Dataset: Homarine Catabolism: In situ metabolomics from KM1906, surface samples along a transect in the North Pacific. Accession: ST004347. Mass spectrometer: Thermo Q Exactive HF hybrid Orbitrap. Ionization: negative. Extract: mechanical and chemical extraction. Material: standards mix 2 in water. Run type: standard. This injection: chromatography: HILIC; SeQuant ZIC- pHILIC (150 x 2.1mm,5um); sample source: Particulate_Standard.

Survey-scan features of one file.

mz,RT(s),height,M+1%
127.076,502,6.2e4,-
119.034,503,3.0e5,-
101.060,503,2.3e5,-
117.928,503,1.9e5,-
80.916,503,1.1e5,-
112.998,503,7.9e4,-
350.861,503,6.9e4,-
96.969,503,5.4e4,-
133.015,504,2.0e5,-
61.036,504,6.5e4,-
185.154,504,6.0e4,-
87.008,504,5.9e4,-
185.045,505,1.0e5,-
201.113,505,7.2e4,-
190.022,507,9.3e4,-
129.055,507,8.6e4,-
155.017,508,1.6e5,-
61.027,508,4.8e4,-
140.071,508,4.5e4,-
175.999,509,1.6e5,-
227.030,509,1.1e5,-
118.040,509,5.5e4,-
209.975,510,7.3e4,-
328.984,510,1.1e5,-
407.957,510,1.0e5,-
283.630,510,4.4e4,-
79.956,511,2.0e5,-
117.055,511,1.2e5,-
212.133,511,1.1e5,-
329.980,511,9.0e4,-
331.025,512,1.1e5,-
151.039,512,8.3e4,-
309.044,513,2.4e5,-
483.938,513,1.1e5,-
560.876,513,8.2e4,-
72.992,513,5.8e4,-
99.925,514,6.4e4,-
203.092,514,6.1e4,-
157.011,515,7.7e4,-
242.104,515,6.6e4,-
